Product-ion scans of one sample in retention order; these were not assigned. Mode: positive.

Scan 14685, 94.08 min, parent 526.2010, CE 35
(509.4269 53) / (508.7820 65) / (508.0549 100) / (490.7033 44) / (481.2319 37) / (480.3535 96) / (466.3362 49) / (354.1965 40) / (353.3666 48) / (253.0061 50)

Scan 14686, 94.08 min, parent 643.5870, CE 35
(627.3756 100) / (626.6594 72) / (609.2794 46) / (608.6459 50) / (587.6136 45) / (584.6215 77) / (583.4792 52) / (569.9398 71) / (458.2003 73) / (352.2570 56)

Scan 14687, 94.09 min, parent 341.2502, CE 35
(323.1960 100) / (305.2067 6) / (295.1756 6) / (247.1039 7) / (209.1068 12) / (182.9750 6) / (173.0839 8) / (143.0806 6) / (135.0547 5) / (121.0562 5)

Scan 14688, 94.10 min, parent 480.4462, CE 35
(463.7399 18) / (462.3950 100) / (439.2625 21) / (420.3464 42) / (418.6617 16) / (392.4599 40) / (311.2513 23) / (282.8005 15) / (207.1507 20) / (183.1103 25)

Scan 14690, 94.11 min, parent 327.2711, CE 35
(311.1691 100) / (293.3300 5) / (283.2526 4) / (255.0880 10) / (253.0342 12) / (250.9904 20) / (249.2288 4) / (187.0762 5) / (183.0145 6) / (174.9766 4)

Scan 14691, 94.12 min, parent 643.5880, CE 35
(627.2127 100) / (626.3484 80) / (609.4386 46) / (608.7248 83) / (584.8380 35) / (582.5681 38) / (514.3419 31) / (342.0676 32) / (323.2288 33) / (227.2671 30)

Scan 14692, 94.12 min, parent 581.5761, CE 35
(563.4139 100) / (537.5958 26) / (523.4509 33) / (521.2304 85) / (493.3841 28) / (465.1832 22) / (463.8110 21) / (421.1439 22) / (395.4491 22) / (337.2138 40)

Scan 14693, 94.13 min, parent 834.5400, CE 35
(817.2484 100) / (799.5490 20) / (591.3076 71) / (573.3984 55) / (561.3777 38) / (539.2494 18) / (481.7589 13) / (363.2253 10) / (335.3105 15) / (313.2657 63)

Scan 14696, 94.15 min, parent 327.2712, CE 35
(311.3166 100) / (310.6767 10) / (297.1887 4) / (255.1096 13) / (253.0273 17) / (250.8680 8) / (249.2849 4) / (174.8283 4) / (151.0670 4) / (123.0531 5)

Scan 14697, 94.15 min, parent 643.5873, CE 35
(627.3643 23) / (626.5849 100) / (609.2631 34) / (608.4280 24) / (600.4186 22) / (555.7327 21) / (458.3099 19) / (451.2757 20) / (428.4952 18) / (370.2361 21)

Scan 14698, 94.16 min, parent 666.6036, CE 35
(649.4323 100) / (607.3412 54) / (593.4135 29) / (555.3144 35) / (547.4754 28) / (537.5954 23) / (535.1368 21) / (419.3082 30) / (381.2185 25) / (351.2450 27)

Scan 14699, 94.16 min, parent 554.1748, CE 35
(536.5346 41) / (535.3797 100) / (517.3214 39) / (495.2809 66) / (493.2584 60) / (465.2451 64) / (439.5197 30) / (435.3657 50) / (365.1887 30) / (305.3163 35)

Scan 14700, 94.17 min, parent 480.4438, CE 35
(463.1501 33) / (462.2555 100) / (449.5097 17) / (445.3065 23) / (434.4250 31) / (422.2402 63) / (420.3520 34) / (380.1403 19) / (335.3323 21) / (211.0281 24)

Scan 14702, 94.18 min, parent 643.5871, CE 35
(626.4658 92) / (625.3736 100) / (607.4006 49) / (585.4943 59) / (555.1930 54) / (469.1884 55) / (353.8759 45) / (321.2984 61) / (265.0963 51) / (210.9896 74)

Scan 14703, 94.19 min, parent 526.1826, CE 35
(508.3433 100) / (507.2922 28) / (497.3449 31) / (477.3978 28) / (459.3310 41) / (446.4238 22) / (325.1671 20) / (309.2592 43) / (294.2229 20) / (237.0630 57)

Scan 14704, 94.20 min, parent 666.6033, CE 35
(649.4220 100) / (607.4361 68) / (579.2543 35) / (537.2081 22) / (507.6017 27) / (479.2817 34) / (439.5392 24) / (423.4211 21) / (363.4211 25) / (277.1422 25)

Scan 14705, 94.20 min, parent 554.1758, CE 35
(535.5368 100) / (519.1961 27) / (496.8927 27) / (493.4045 36) / (479.0870 65) / (435.4662 33) / (381.4714 36) / (371.1034 28) / (339.6501 25) / (322.9584 25)

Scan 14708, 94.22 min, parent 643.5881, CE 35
(625.6881 100) / (624.8693 38) / (608.0091 47) / (597.5898 34) / (585.4228 39) / (555.5043 63) / (451.9226 35) / (347.1369 53) / (323.0760 32) / (296.3431 41)

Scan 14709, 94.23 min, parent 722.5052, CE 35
(705.2858 100) / (661.4689 4) / (625.1528 3) / (618.6398 3) / (564.6978 3) / (469.0471 5) / (451.5084 4) / (397.3422 3) / (335.1566 10) / (291.2767 10)

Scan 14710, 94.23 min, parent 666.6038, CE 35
(649.2823 100) / (631.5642 23) / (607.5038 26) / (593.4719 38) / (551.3581 25) / (535.7283 22) / (521.4453 27) / (509.6803 19) / (479.3433 21) / (421.2394 37)

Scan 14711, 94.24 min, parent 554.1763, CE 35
(536.2104 87) / (535.2569 87) / (507.3747 34) / (493.4906 100) / (479.4517 63) / (465.3013 72) / (461.1704 39) / (339.1773 29) / (325.0875 41) / (309.2875 36)

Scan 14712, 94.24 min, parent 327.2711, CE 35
(311.1178 4) / (310.1824 100) / (297.0446 4) / (292.2306 4) / (282.1080 4) / (250.3169 8) / (228.1567 3) / (214.1581 5) / (143.9532 3) / (128.9669 4)

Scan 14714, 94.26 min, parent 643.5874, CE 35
(626.5970 31) / (625.3772 100) / (607.5026 40) / (594.0786 50) / (569.2902 32) / (511.2110 60) / (495.2227 30) / (455.4556 36) / (429.3110 34) / (385.0130 41)

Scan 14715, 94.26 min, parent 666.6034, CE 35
(649.4551 72) / (648.3514 100) / (631.1844 43) / (610.3450 36) / (592.3316 28) / (579.5946 20) / (502.6659 21) / (462.1486 20) / (353.8583 25) / (296.1516 24)

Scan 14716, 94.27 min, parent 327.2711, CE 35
(311.1378 2) / (310.1823 100) / (292.2680 7) / (281.9937 4) / (250.1502 7) / (249.3032 3) / (228.1045 3) / (214.1860 3) / (128.9225 3)

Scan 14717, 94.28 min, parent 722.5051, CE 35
(705.2822 100) / (704.0468 5) / (686.4537 3) / (592.3717 4) / (579.2055 6) / (510.8397 4) / (291.3387 6) / (287.0128 3) / (247.2612 5) / (221.0909 4)

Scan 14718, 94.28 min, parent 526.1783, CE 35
(509.1868 94) / (508.2643 68) / (507.2270 100) / (480.5510 31) / (476.6940 42) / (466.3762 49) / (452.3855 39) / (407.1956 34) / (363.3974 48) / (180.9983 47)

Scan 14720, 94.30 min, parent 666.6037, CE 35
(649.5099 22) / (648.3884 100) / (630.5477 13) / (623.1078 18) / (610.4576 11) / (606.3851 18) / (578.0804 10) / (518.5010 13) / (440.6726 10) / (283.3148 10)

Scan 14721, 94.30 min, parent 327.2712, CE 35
(311.0562 6) / (310.1282 100) / (297.2741 3) / (292.1830 6) / (282.1322 7) / (250.1811 8) / (228.0540 4) / (227.0840 3) / (214.1242 5) / (213.1110 4)

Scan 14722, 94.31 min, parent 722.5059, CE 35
(705.3174 100) / (664.2727 6) / (661.5432 5) / (660.8240 7) / (617.5722 4) / (579.3176 4) / (335.2242 5) / (291.2226 10) / (255.2340 3) / (235.0750 5)

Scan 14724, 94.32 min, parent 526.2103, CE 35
(509.1116 100) / (508.2833 53) / (507.4307 49) / (477.2827 21) / (465.1962 26) / (451.3354 16) / (353.3129 21) / (322.3140 26) / (294.8176 24) / (227.2061 25)

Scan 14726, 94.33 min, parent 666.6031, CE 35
(648.4755 100) / (631.0338 26) / (629.8015 18) / (617.6150 15) / (608.3624 18) / (599.2841 13) / (592.4338 25) / (554.0324 22) / (508.3759 14) / (436.4081 11)

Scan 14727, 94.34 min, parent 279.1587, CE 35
(263.0868 11) / (261.2486 53) / (243.1137 13) / (235.0562 18) / (221.1217 34) / (204.7625 100) / (191.0479 19) / (166.9772 12) / (149.0451 51) / (124.0886 19)

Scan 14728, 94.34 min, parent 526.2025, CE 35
(508.7155 70) / (507.5588 100) / (495.6610 26) / (482.3405 23) / (480.1531 34) / (479.4667 29) / (477.2969 40) / (466.4294 32) / (396.2921 38) / (311.2505 21)

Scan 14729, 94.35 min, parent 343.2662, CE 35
(325.3574 100) / (307.2945 8) / (301.2204 2) / (283.3141 3) / (255.2231 10) / (249.2723 3) / (137.0124 4) / (122.8800 5) / (121.0356 2) / (111.0472 2)

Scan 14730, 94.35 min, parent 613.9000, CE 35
(596.3244 81) / (595.2753 100) / (553.4214 34) / (539.4019 66) / (481.3542 40) / (465.3214 33) / (441.4910 31) / (409.2630 38) / (311.7854 28) / (249.0730 29)

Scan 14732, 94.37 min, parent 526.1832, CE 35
(509.3212 100) / (508.4525 63) / (507.3571 82) / (477.2039 27) / (466.3003 28) / (451.7346 27) / (293.2166 25) / (270.1030 22) / (227.0834 39) / (221.0142 31)

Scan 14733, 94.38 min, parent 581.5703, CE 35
(564.3188 31) / (563.3012 100) / (545.6790 32) / (521.2318 54) / (463.3630 26) / (433.2747 40) / (407.4160 36) / (375.1776 22) / (349.2963 24) / (279.1421 28)

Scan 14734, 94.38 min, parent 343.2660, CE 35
(326.2163 3) / (325.2462 100) / (306.7535 2) / (301.2192 4) / (283.1653 3) / (255.1923 8) / (211.1908 2) / (181.0521 4) / (123.0515 3) / (108.8995 2)

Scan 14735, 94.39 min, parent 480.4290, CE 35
(463.2228 54) / (462.1648 99) / (436.3904 23) / (423.3001 51) / (420.3335 100) / (419.3768 25) / (412.8832 30) / (392.1999 57) / (380.1661 30) / (350.2895 38)

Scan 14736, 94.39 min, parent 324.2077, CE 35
(307.3685 3) / (306.2514 3) / (268.2534 100) / (212.1461 3)

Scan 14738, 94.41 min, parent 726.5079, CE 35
(709.2047 53) / (708.2891 22) / (695.4839 16) / (659.2643 9) / (641.2510 21) / (627.9153 11) / (597.4776 100) / (568.6302 16) / (463.4519 13) / (454.5157 12)

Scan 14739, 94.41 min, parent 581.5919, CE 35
(564.5027 32) / (563.3371 100) / (535.2429 25) / (521.2908 64) / (493.3083 52) / (479.4297 24) / (451.3784 38) / (407.1495 27) / (393.4857 29) / (339.3175 30)

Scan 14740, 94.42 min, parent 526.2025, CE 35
(509.1927 98) / (508.2631 88) / (507.3937 100) / (485.0621 24) / (480.4326 21) / (477.3831 23) / (468.2784 36) / (452.2875 26) / (323.1351 34) / (261.0346 29)

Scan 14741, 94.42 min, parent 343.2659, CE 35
(325.2941 100) / (307.2440 6) / (297.3574 4) / (255.2060 6) / (180.8611 2) / (160.9888 3) / (137.0687 2) / (123.0310 3) / (109.0458 3)

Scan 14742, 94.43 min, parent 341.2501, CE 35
(323.2843 100) / (305.2299 7) / (295.2109 5) / (247.0983 7) / (209.0491 6) / (183.1624 4) / (173.0628 6) / (169.1407 4) / (143.0149 3) / (121.1028 4)

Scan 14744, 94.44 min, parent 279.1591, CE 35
(261.2363 24) / (260.2707 9) / (243.2219 24) / (235.0803 10) / (221.1331 18) / (204.7689 100) / (201.1129 8) / (166.9744 8) / (148.9911 63) / (124.0658 9)

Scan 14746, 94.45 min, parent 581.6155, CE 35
(563.3970 100) / (521.2838 91) / (507.2134 34) / (423.3609 20) / (421.3826 24) / (409.3289 33) / (393.4553 26) / (391.3085 22) / (377.1443 25) / (323.2227 23)

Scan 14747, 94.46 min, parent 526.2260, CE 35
(517.3969 17) / (509.2845 100) / (508.1227 61) / (494.9294 21) / (490.2479 15) / (480.1556 18) / (438.3622 19) / (369.1168 17) / (309.1333 44) / (227.1554 62)

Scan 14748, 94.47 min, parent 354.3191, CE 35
(337.2306 7) / (336.3046 70) / (331.2033 29) / (313.1640 100) / (295.3224 7) / (267.0283 2) / (111.0170 3)

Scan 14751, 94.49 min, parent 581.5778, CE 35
(563.1773 100) / (535.3039 30) / (521.3400 87) / (481.0978 28) / (461.4727 27) / (407.4477 48) / (393.3644 35) / (349.1880 37) / (277.1887 22) / (195.0685 25)

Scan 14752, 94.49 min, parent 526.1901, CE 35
(509.2725 98) / (508.2136 47) / (507.4033 25) / (493.5593 30) / (466.2938 23) / (459.1772 50) / (437.8936 30) / (436.1995 31) / (281.2334 28) / (227.2034 100)

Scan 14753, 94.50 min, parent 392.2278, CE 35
(333.2546 33) / (328.9746 26) / (320.3702 22) / (285.0546 30) / (250.2935 59) / (205.0312 29) / (166.9482 36) / (154.9293 29) / (149.9912 79) / (149.0642 100)

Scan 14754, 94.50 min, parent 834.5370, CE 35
(817.7355 20) / (817.1246 100) / (799.4212 45) / (788.4237 16) / (591.4159 59) / (573.4018 88) / (561.3437 29) / (539.1636 41) / (335.2686 48) / (313.3502 61)

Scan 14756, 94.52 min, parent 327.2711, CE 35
(311.1455 100) / (293.2762 9) / (255.0848 16) / (252.9513 22) / (250.9006 15) / (249.3106 5) / (213.1483 5) / (197.0587 4) / (183.1077 7) / (137.0782 4)

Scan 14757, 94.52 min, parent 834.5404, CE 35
(817.4942 68) / (816.8508 84) / (799.3085 100) / (633.3816 21) / (591.2700 94) / (573.5622 93) / (561.2419 40) / (335.3389 34) / (313.2656 45) / (257.0908 18)

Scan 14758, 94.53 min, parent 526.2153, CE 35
(509.3459 78) / (507.6671 100) / (491.0859 38) / (490.0615 33) / (484.3677 25) / (467.0885 39) / (465.3177 26) / (335.3587 22) / (255.1580 22) / (227.2060 73)

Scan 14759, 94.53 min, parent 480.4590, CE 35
(463.3537 37) / (462.3045 100) / (434.4366 15) / (423.4423 22) / (420.2989 30) / (406.2634 14) / (393.0781 29) / (392.3788 19) / (390.6563 17) / (211.0855 15)

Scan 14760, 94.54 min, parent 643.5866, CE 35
(627.3080 100) / (626.4865 99) / (609.3911 38) / (608.6788 58) / (583.7652 35) / (563.3821 35) / (553.0795 40) / (547.3937 33) / (439.4000 54) / (325.7464 37)

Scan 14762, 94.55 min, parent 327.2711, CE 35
(311.1780 100) / (283.2079 8) / (269.2020 6) / (255.1763 17) / (252.9089 13) / (251.0608 10) / (239.1137 6) / (215.0172 5) / (137.0063 5) / (124.8793 6)

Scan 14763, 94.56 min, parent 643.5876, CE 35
(627.6030 29) / (626.7090 100) / (609.3821 69) / (590.7128 42) / (584.1545 42) / (545.3749 55) / (484.0432 20) / (337.7728 16) / (324.1427 19) / (255.1414 17)

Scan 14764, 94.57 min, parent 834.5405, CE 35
(817.2806 49) / (816.5167 14) / (799.6147 33) / (798.9846 25) / (591.2055 51) / (573.4644 100) / (561.3246 25) / (539.3785 28) / (335.2228 60) / (313.2735 38)

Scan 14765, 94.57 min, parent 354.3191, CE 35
(336.2736 100) / (331.2006 34) / (318.6844 2) / (313.2235 98) / (294.7819 3) / (267.1373 3)

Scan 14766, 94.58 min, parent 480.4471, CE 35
(463.3057 33) / (462.3562 100) / (461.2533 13) / (444.4978 13) / (437.4439 17) / (422.9645 41) / (420.3745 23) / (377.3688 14) / (366.0082 19) / (351.7542 19)

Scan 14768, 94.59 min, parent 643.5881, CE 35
(627.8095 27) / (626.9957 100) / (625.8723 27) / (612.8255 41) / (609.3473 28) / (600.1929 32) / (584.1696 31) / (417.3904 50) / (404.7471 25) / (395.0654 36)

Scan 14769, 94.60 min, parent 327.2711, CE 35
(311.2574 100) / (288.0153 6) / (283.1761 9) / (255.1599 20) / (252.9182 11) / (250.9715 17) / (197.0393 5) / (183.0095 6) / (175.1671 7) / (136.9706 5)

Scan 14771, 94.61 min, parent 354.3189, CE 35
(337.1683 5) / (336.2602 92) / (331.1100 31) / (326.0206 3) / (319.3461 3) / (318.3140 5) / (313.1536 100) / (295.1842 9) / (128.9441 3) / (110.8461 3)

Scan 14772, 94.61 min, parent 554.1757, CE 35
(537.1688 36) / (536.1853 73) / (535.2380 98) / (518.8486 22) / (494.1153 24) / (493.3786 100) / (435.3652 25) / (421.1951 25) / (405.4609 26) / (354.3474 23)

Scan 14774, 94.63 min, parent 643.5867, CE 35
(625.8177 100) / (625.1574 57) / (585.3252 61) / (583.3173 76) / (555.5405 100) / (471.4042 54) / (447.1248 64) / (383.3463 81) / (279.0289 62) / (253.0713 58)

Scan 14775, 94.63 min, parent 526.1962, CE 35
(509.5394 21) / (508.7950 100) / (507.3126 90) / (491.1979 18) / (466.4043 29) / (403.3194 19) / (393.2342 21) / (343.1514 32) / (342.3532 23) / (327.3226 19)

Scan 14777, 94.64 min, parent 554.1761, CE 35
(536.3047 78) / (535.1609 100) / (507.2776 36) / (505.3222 27) / (495.2585 30) / (493.3772 65) / (465.2802 36) / (379.4415 33) / (371.0001 28) / (363.1656 29)

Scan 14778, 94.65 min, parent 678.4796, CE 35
(661.3104 100) / (660.5826 25) / (659.5036 7) / (617.1349 7) / (606.9304 5) / (353.1403 5) / (343.0720 4) / (309.2579 5) / (291.2715 8) / (247.2696 4)

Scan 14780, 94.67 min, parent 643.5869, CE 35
(626.4235 23) / (625.3284 100) / (585.7630 29) / (583.5114 29) / (513.2783 24) / (453.2310 38) / (390.3207 18) / (367.2873 39) / (365.1780 21) / (363.3005 37)

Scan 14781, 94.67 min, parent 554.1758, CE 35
(536.3293 34) / (535.3819 100) / (507.4206 25) / (504.3787 46) / (495.3400 21) / (493.5566 52) / (479.3216 23) / (309.3359 21) / (277.1716 31) / (235.2018 22)

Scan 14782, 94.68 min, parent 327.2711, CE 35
(310.2808 100) / (309.6625 14) / (297.0974 4) / (292.3295 4) / (282.2355 4) / (250.1794 6) / (228.2350 4) / (214.0989 6) / (156.0306 3) / (144.0468 4)

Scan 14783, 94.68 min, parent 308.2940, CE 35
(291.3245 100) / (290.2248 18) / (273.2301 54) / (262.1693 3) / (226.2316 3) / (212.1267 4) / (198.2499 5) / (189.1873 5) / (182.1097 3) / (179.2195 5)

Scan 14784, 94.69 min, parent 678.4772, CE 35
(661.3475 100) / (660.5864 15) / (573.2825 9) / (550.3545 3) / (425.0750 3) / (422.4269 3) / (353.1756 4) / (333.2377 3) / (308.7631 3) / (291.1962 11)

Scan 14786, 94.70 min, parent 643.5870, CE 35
(625.4337 100) / (624.6660 43) / (609.4169 38) / (555.3972 47) / (531.4619 30) / (527.6342 29) / (471.1953 36) / (384.4353 33) / (337.4059 44) / (282.6944 32)

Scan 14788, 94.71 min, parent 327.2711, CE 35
(311.1051 4) / (310.1705 100) / (297.2845 4) / (292.1383 4) / (282.2657 6) / (249.2482 3) / (228.1917 6) / (214.1816 3) / (155.0182 3) / (111.0530 3)

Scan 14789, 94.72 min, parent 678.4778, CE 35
(661.1501 100) / (659.8541 3) / (632.4201 3) / (617.4511 4) / (604.3550 3) / (573.1455 7) / (507.3673 4) / (441.1125 3) / (334.9199 3) / (291.1164 10)

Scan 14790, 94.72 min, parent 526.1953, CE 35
(509.1474 100) / (508.2571 99) / (507.2649 88) / (466.2098 56) / (465.3313 25) / (464.0812 34) / (394.1236 47) / (365.2897 27) / (341.2748 33) / (237.1107 46)

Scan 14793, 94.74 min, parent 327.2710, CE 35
(311.2124 4) / (310.1765 100) / (292.1832 3) / (282.2803 3) / (250.2881 6) / (228.2133 4) / (227.0699 3) / (214.0713 4) / (213.1352 5) / (142.8687 3)

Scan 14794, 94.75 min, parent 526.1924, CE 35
(509.3339 60) / (508.2538 89) / (507.4068 100) / (467.7897 57) / (465.2968 38) / (463.3899 29) / (407.2826 18) / (366.1942 18) / (325.2819 20) / (292.9541 25)

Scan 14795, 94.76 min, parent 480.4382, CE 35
(463.1895 58) / (462.4377 100) / (448.9752 20) / (445.0355 17) / (434.3503 38) / (420.1729 58) / (388.3553 19) / (377.2498 17) / (376.2529 20) / (223.1860 16)

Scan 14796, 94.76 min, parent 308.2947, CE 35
(291.3535 100) / (290.2122 13) / (273.2263 51) / (238.1950 4) / (203.2309 3) / (198.1512 4) / (193.0420 5) / (179.1600 4) / (177.1261 4) / (134.9489 3)

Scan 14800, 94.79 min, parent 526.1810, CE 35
(509.2816 62) / (508.4339 100) / (507.2290 27) / (477.0636 37) / (464.4061 35) / (459.2471 19) / (422.3482 24) / (349.3899 18) / (337.3420 28) / (327.2359 28)

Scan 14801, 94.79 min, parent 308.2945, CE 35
(291.2801 100) / (290.1700 10) / (273.2675 44) / (212.2152 3) / (198.2281 5) / (184.1095 4) / (177.1533 3) / (175.1908 4) / (163.1117 5) / (109.0912 3)

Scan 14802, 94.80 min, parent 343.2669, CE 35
(326.3115 3) / (325.3434 100) / (324.7102 13) / (307.2244 6) / (301.2122 3) / (282.8313 3) / (255.1512 7) / (249.0660 3) / (123.0650 4) / (108.9815 3)

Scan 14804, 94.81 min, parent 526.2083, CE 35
(509.2755 68) / (508.4113 100) / (507.4888 64) / (482.3240 22) / (444.6649 37) / (426.3393 25) / (420.9897 20) / (380.2597 26) / (323.0644 24) / (235.9281 19)

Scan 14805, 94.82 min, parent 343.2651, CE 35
(326.0024 4) / (325.1745 100) / (307.3397 3) / (298.7933 3) / (297.2638 2) / (283.3328 3) / (269.2645 3) / (255.2803 5) / (210.9368 3) / (109.0164 2)

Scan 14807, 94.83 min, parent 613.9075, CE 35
(596.4033 47) / (595.4467 100) / (553.2585 45) / (540.1522 26) / (483.1783 27) / (481.4255 30) / (467.4653 33) / (381.4292 29) / (351.0675 27) / (222.8773 29)

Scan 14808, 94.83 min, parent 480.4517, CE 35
(463.1052 35) / (462.3389 100) / (444.7169 14) / (422.2509 18) / (420.3817 43) / (412.8033 11) / (411.2207 13) / (406.4480 13) / (379.1922 12) / (335.1678 9)

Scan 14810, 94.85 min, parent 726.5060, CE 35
(709.1953 47) / (708.0470 51) / (694.6251 17) / (668.5026 17) / (658.5358 11) / (597.4963 100) / (541.8858 14) / (377.9232 10) / (365.7766 15) / (350.3256 18)

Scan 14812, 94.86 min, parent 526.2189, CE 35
(508.9129 100) / (495.0266 42) / (490.5516 28) / (480.3365 26) / (466.6774 24) / (465.4036 34) / (463.2650 28) / (366.7811 22) / (295.0911 28) / (182.1459 34)

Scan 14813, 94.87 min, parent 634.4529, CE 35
(617.4224 100) / (616.6285 31) / (599.0236 3) / (588.4200 6) / (574.4174 7) / (573.2198 5) / (560.3909 5) / (546.7344 4) / (465.0338 5) / (334.9791 8)

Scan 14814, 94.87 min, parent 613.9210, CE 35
(595.3712 100) / (578.3710 23) / (513.2527 29) / (425.2588 36) / (367.1498 33) / (365.0677 31) / (325.2615 27) / (321.2846 34) / (311.2050 22) / (237.2490 20)

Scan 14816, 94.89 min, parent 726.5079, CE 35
(712.3281 8) / (709.2198 33) / (708.3400 43) / (691.1166 13) / (666.5748 14) / (647.5305 14) / (628.4194 8) / (622.6290 11) / (597.5258 100) / (261.2610 9)

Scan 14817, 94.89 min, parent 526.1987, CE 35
(511.5637 19) / (509.1691 57) / (508.3764 100) / (507.6061 33) / (498.2764 24) / (437.9352 26) / (395.8207 19) / (394.3840 25) / (326.7776 32) / (308.1047 27)

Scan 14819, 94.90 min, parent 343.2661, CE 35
(326.3224 5) / (325.3513 100) / (324.3393 5) / (307.3090 3) / (301.3584 2) / (255.1814 5) / (136.9259 3) / (122.9981 3) / (121.0372 2) / (109.1034 2)

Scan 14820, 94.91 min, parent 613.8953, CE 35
(595.5096 100) / (553.2944 19) / (455.0114 20) / (441.3521 21) / (425.3565 24) / (423.2440 20) / (367.2000 26) / (353.1221 22) / (325.1972 19) / (309.2064 20)

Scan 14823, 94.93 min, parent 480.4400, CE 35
(463.3654 52) / (462.2943 100) / (444.9790 31) / (437.2782 31) / (434.2473 21) / (422.1669 21) / (420.2493 25) / (368.3982 34) / (362.2642 24) / (349.4025 24)

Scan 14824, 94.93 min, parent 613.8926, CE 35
(596.3013 49) / (595.3755 100) / (577.4880 36) / (567.6553 25) / (546.1482 36) / (481.3575 32) / (459.5089 27) / (425.1538 50) / (255.2595 26) / (237.1251 34)

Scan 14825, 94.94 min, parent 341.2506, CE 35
(323.2185 100) / (305.2934 4) / (253.1906 5) / (247.3023 5) / (182.9999 5) / (173.0874 8) / (169.0279 5) / (159.0670 4) / (143.0607 4) / (135.1302 4)

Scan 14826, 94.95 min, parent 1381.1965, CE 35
(1343.9625 100) / (721.3789 69) / (590.4445 55)

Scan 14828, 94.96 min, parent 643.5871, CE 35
(627.5327 50) / (626.6567 100) / (609.1458 75) / (584.2175 16) / (570.3616 33) / (497.2307 15) / (446.4365 12) / (424.7419 15) / (311.1362 12) / (304.0316 11)

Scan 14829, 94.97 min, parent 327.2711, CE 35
(312.2498 7) / (311.2629 100) / (293.1037 6) / (283.0555 5) / (255.1918 18) / (252.9506 22) / (251.1264 10) / (239.1878 6) / (182.9538 8) / (137.0556 6)

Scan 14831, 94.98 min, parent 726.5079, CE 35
(709.3986 78) / (690.9775 27) / (668.8972 15) / (666.4136 20) / (665.5750 14) / (597.4866 100) / (580.4809 13) / (530.4091 12) / (525.2575 12) / (477.3995 12)

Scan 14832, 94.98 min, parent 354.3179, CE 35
(336.2793 92) / (331.0630 42) / (318.3745 3) / (313.1389 100) / (295.2704 6) / (175.1808 2)

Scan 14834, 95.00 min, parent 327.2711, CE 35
(311.1823 100) / (298.2119 9) / (297.2062 8) / (293.2231 7) / (283.2260 5) / (255.1220 16) / (252.8513 26) / (251.2599 11) / (182.9468 8) / (181.0064 7)

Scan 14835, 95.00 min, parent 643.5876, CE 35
(627.4629 100) / (626.7878 72) / (626.0928 66) / (609.5137 32) / (608.4775 63) / (598.2045 24) / (593.0809 26) / (556.5254 44) / (549.0491 27) / (337.7833 25)

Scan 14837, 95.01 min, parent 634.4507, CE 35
(617.2631 100) / (616.5461 19) / (598.9445 4) / (576.5648 3) / (573.3442 5) / (491.2911 3) / (423.1687 3) / (352.9146 3) / (334.9122 3) / (291.2546 6)

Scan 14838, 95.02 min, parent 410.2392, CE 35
(392.2736 100) / (391.2658 21) / (378.2756 7) / (364.1620 23) / (352.2224 11) / (350.2150 15) / (340.1528 7) / (332.2211 7) / (318.9868 8) / (296.3175 11)

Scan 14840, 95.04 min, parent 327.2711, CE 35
(311.2197 100) / (298.2030 8) / (297.0800 6) / (283.1696 9) / (255.0865 18) / (252.9467 21) / (250.9615 9) / (183.0619 8) / (136.9450 6) / (130.9167 6)

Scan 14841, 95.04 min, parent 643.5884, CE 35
(627.4999 39) / (626.5523 100) / (610.3849 24) / (609.0151 66) / (591.1733 21) / (585.3203 27) / (568.3477 28) / (557.2767 29) / (515.1868 21) / (367.1554 22)

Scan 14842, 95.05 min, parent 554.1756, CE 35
(536.5327 74) / (535.3743 100) / (507.4742 31) / (493.2538 54) / (491.2917 27) / (465.5011 25) / (379.3182 29) / (365.1411 26) / (323.2563 33) / (255.2159 27)

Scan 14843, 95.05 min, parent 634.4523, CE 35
(617.3243 100) / (616.6999 37) / (577.1945 3) / (573.2741 3) / (560.5573 3) / (528.8001 3) / (352.9009 5) / (334.9888 4) / (323.1313 3) / (291.2808 9)

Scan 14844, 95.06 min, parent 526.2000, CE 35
(509.2917 100) / (508.3994 99) / (507.5624 46) / (497.5696 24) / (494.9981 25) / (467.5261 45) / (466.3567 30) / (337.1927 21) / (261.2238 18) / (252.2898 17)

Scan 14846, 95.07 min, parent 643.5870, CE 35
(626.0544 48) / (625.2265 100) / (611.3512 36) / (585.3210 34) / (562.8502 21) / (555.2564 35) / (399.4667 32) / (385.3024 34) / (306.9973 27) / (224.2365 21)

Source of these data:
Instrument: LTQ-FT (Thermo Fisher Scientific)
Sample: blank or medium control
Project: LC-MS analysis of parsley
